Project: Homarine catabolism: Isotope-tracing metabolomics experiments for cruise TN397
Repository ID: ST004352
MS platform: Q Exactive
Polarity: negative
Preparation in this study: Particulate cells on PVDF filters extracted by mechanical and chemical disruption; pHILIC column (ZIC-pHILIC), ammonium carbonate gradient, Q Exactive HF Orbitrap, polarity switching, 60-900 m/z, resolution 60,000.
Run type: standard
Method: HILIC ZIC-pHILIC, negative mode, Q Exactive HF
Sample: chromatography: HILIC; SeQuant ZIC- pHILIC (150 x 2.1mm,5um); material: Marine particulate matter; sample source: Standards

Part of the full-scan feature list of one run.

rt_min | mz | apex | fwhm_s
16.43 | 133.059 | 1.3e5 | 28
16.43 | 174.067 | 1.0e5 | 32
16.43 | 135.019 | 7.3e4 | 23
16.43 | 147.056 | 6.0e4 | 40
16.43 | 188.094 | 6.0e4 | 59
16.43 | 129.055 | 5.5e4 | 32
16.43 | 255.100 | 5.2e4 | 10
16.45 | 118.040 | 5.5e5 | 31
16.45 | 123.055 | 5.1e5 | 48
16.45 | 150.067 | 4.5e5 | 84
16.45 | 171.067 | 4.0e5 | 67
16.45 | 89.013 | 2.8e5 | 66
16.45 | 119.061 | 1.2e5 | 35
16.45 | 200.094 | 1.1e5 | 16
16.45 | 210.078 | 1.0e5 | 27
16.45 | 183.067 | 9.9e4 | 55
16.45 | 174.078 | 9.7e4 | 39
16.45 | 196.063 | 8.8e4 | 26
16.45 | 191.057 | 8.1e4 | 35
16.45 | 199.074 | 6.6e4 | 28
16.45 | 208.950 | 5.1e4 | 12
16.45 | 239.105 | 5.0e4 | 12
16.45 | 155.046 | 4.8e4 | 72
16.45 | 203.057 | 4.5e4 | 21
16.46 | 133.051 | 5.3e5 | 84
16.46 | 111.019 | 2.9e5 | 29
16.46 | 160.051 | 1.9e5 | 63
16.46 | 120.019 | 1.7e5 | 47
16.46 | 123.019 | 1.4e5 | 83
16.46 | 216.089 | 1.3e5 | 75
16.46 | 137.046 | 1.0e5 | 40
16.46 | 228.089 | 9.7e4 | 31
16.46 | 132.019 | 9.4e4 | 15
16.46 | 110.024 | 9.1e4 | 11
16.46 | 148.062 | 7.5e4 | 23
16.46 | 176.057 | 7.2e4 | 9
16.46 | 93.045 | 6.9e4 | 35
16.46 | 172.051 | 5.8e4 | 32
16.46 | 137.071 | 5.8e4 | 21
16.46 | 96.044 | 5.7e4 | 40
16.46 | 253.085 | 4.3e4 | 10
16.49 | 129.018 | 6.3e4 | 10
16.49 | 119.048 | 5.3e4 | 13
16.51 | 98.966 | 9.1e4 | 57
16.51 | 156.041 | 4.1e4 | 17
16.54 | 97.003 | 9.8e4 | 19
16.54 | 116.034 | 7.7e4 | 31
16.54 | 61.027 | 7.5e4 | 15
16.54 | 146.046 | 6.2e4 | 66
16.54 | 190.062 | 4.8e4 | 25
16.54 | 237.090 | 4.8e4 | 28
16.55 | 61.998 | 1.3e5 | 104
16.55 | 167.057 | 5.6e4 | 32
16.55 | 227.069 | 5.2e4 | 73
16.57 | 87.008 | 1.9e5 | 347
16.57 | 143.915 | 4.7e4 | 20
16.58 | 132.983 | 5.8e5 | 31
16.58 | 61.027 | 9.0e4 | 18
16.58 | 157.012 | 4.7e4 | 15
16.60 | 166.062 | 1.5e5 | 39
16.60 | 61.004 | 9.5e4 | 5
16.60 | 83.043 | 5.4e4 | 13
16.60 | 102.988 | 4.3e4 | 12
16.61 | 107.024 | 6.0e5 | 14
16.61 | 95.024 | 6.0e5 | 27
16.61 | 124.051 | 5.2e5 | 59
16.61 | 157.051 | 4.9e5 | 82
16.61 | 125.035 | 2.8e5 | 36
16.61 | 149.046 | 2.7e5 | 64
16.61 | 140.046 | 1.7e5 | 57
16.61 | 138.030 | 1.4e5 | 35
16.61 | 139.051 | 1.3e5 | 83
16.61 | 185.083 | 1.3e5 | 9
16.61 | 92.032 | 1.2e5 | 82
16.61 | 159.031 | 1.1e5 | 15
16.61 | 179.057 | 1.1e5 | 33
16.61 | 158.072 | 9.6e4 | 31
16.61 | 205.073 | 9.3e4 | 57
16.61 | 191.093 | 8.5e4 | 30
16.61 | 225.089 | 7.9e4 | 88
16.61 | 85.040 | 7.3e4 | 34
16.61 | 207.089 | 6.1e4 | 4
16.61 | 255.100 | 5.9e4 | 5
16.61 | 168.041 | 5.3e4 | 55
16.61 | 149.083 | 5.1e4 | 38
16.61 | 118.926 | 4.4e4 | 21
16.61 | 226.074 | 4.2e4 | 19
16.61 | 217.073 | 4.1e4 | 11
16.63 | 164.082 | 1.0e5 | 66
16.63 | 211.074 | 6.8e4 | 22
16.63 | 115.050 | 6.0e4 | 105
16.63 | 122.071 | 5.8e4 | 19
16.63 | 139.062 | 4.3e4 | 6
16.64 | 86.024 | 5.0e5 | 18
16.64 | 97.040 | 4.4e5 | 84
16.64 | 111.055 | 4.4e5 | 84
16.64 | 108.019 | 4.2e5 | 83
16.64 | 189.078 | 2.3e5 | 84
16.64 | 202.073 | 1.6e5 | 67
16.64 | 213.089 | 7.7e4 | 67
16.64 | 80.024 | 6.1e4 | 30
16.64 | 125.071 | 5.7e4 | 64
16.64 | 168.077 | 5.1e4 | 5
16.64 | 127.014 | 4.8e4 | 13
16.66 | 110.035 | 5.2e5 | 83
16.66 | 159.067 | 4.8e5 | 66
16.66 | 99.019 | 3.8e5 | 77
16.66 | 175.062 | 3.6e5 | 66
16.66 | 138.066 | 2.8e5 | 81
16.66 | 96.056 | 2.2e5 | 84
16.66 | 119.024 | 2.0e5 | 38
16.66 | 146.035 | 1.9e5 | 66
16.66 | 94.029 | 1.9e5 | 51
16.66 | 164.046 | 1.6e5 | 7
16.66 | 135.056 | 1.5e5 | 66
16.66 | 190.073 | 1.5e5 | 64
16.66 | 110.043 | 1.5e5 | 51
16.66 | 135.030 | 1.4e5 | 49
16.66 | 98.035 | 1.3e5 | 84
16.66 | 146.055 | 1.0e5 | 28
16.66 | 94.040 | 9.1e4 | 63
16.66 | 169.051 | 7.7e4 | 68
16.66 | 232.084 | 7.2e4 | 6
16.66 | 230.105 | 6.8e4 | 50
16.66 | 112.014 | 6.1e4 | 39
16.66 | 185.046 | 5.8e4 | 25
16.66 | 69.016 | 5.5e4 | 8
16.66 | 141.066 | 4.9e4 | 57
16.66 | 119.044 | 4.7e4 | 6
16.66 | 80.011 | 4.6e4 | 20
16.66 | 93.019 | 4.4e4 | 7
16.66 | 178.073 | 4.1e4 | 23
16.71 | 213.074 | 5.7e4 | 5
16.74 | 203.057 | 4.6e4 | 8
16.77 | 91.021 | 2.0e5 | 59
16.77 | 161.092 | 9.2e4 | 29
16.80 | 76.987 | 5.3e5 | 4
16.85 | 101.060 | 1.7e5 | 21
16.86 | 68.024 | 4.7e4 | 19
16.86 | 93.000 | 4.4e4 | 39
16.88 | 130.040 | 3.5e5 | 7
16.88 | 61.002 | 2.1e5 | 9
16.88 | 158.055 | 4.1e4 | 16
16.89 | 164.065 | 4.5e4 | 18
16.89 | 102.988 | 4.3e4 | 7
16.91 | 61.036 | 1.1e5 | 14
16.92 | 101.060 | 1.5e5 | 15
16.94 | 107.037 | 8.8e4 | 13
16.95 | 86.024 | 5.0e5 | 12
16.95 | 130.040 | 4.9e5 | 12
16.95 | 107.043 | 4.8e5 | 8
16.95 | 123.030 | 6.5e4 | 20
16.95 | 230.105 | 5.7e4 | 16
16.95 | 187.073 | 5.0e4 | 7
16.95 | 170.047 | 4.7e4 | 5
16.95 | 112.003 | 4.3e4 | 5
16.95 | 83.032 | 4.3e4 | 14
16.95 | 153.030 | 4.1e4 | 5
16.95 | 162.030 | 4.1e4 | 24
16.98 | 61.037 | 4.9e4 | 7
17.00 | 94.004 | 1.2e5 | 13
17.00 | 127.050 | 1.2e5 | 16
17.00 | 114.055 | 5.8e4 | 73
17.00 | 229.084 | 4.8e4 | 13
17.02 | 105.045 | 5.4e5 | 18
17.02 | 191.057 | 8.7e4 | 11
17.02 | 114.933 | 7.4e4 | 52
17.02 | 180.077 | 5.2e4 | 20
17.02 | 165.041 | 5.1e4 | 10
17.02 | 203.057 | 4.3e4 | 21
17.05 | 117.928 | 1.5e5 | 77
17.06 | 61.018 | 2.3e5 | 4
17.09 | 87.044 | 2.7e5 | 287
17.09 | 99.925 | 7.3e4 | 53
17.16 | 118.926 | 4.8e4 | 25
17.17 | 125.035 | 1.8e5 | 11
17.17 | 213.089 | 4.3e4 | 11
17.19 | 143.915 | 4.8e4 | 41
17.20 | 256.947 | 4.7e4 | 34
17.20 | 93.020 | 4.1e4 | 7
17.22 | 134.981 | 1.9e5 | 135
17.22 | 61.037 | 4.1e4 | 9
17.26 | 81.045 | 4.7e5 | 13
17.26 | 65.997 | 2.1e5 | 10
17.26 | 152.046 | 9.9e4 | 10
17.26 | 61.027 | 8.3e4 | 7
17.26 | 177.041 | 5.2e4 | 7
17.33 | 61.002 | 1.5e5 | 7
17.33 | 61.011 | 4.1e4 | 8
17.34 | 132.983 | 5.4e5 | 47
17.40 | 205.160 | 5.1e4 | 53
17.42 | 194.906 | 1.0e5 | 82
17.44 | 61.003 | 7.5e4 | 10
17.44 | 93.019 | 5.1e4 | 8
17.47 | 61.017 | 4.0e5 | 6
17.47 | 61.002 | 1.4e5 | 7
17.48 | 132.983 | 5.4e5 | 7
17.48 | 222.930 | 5.4e4 | 42
17.48 | 129.055 | 5.3e4 | 24
17.51 | 112.014 | 5.2e4 | 31
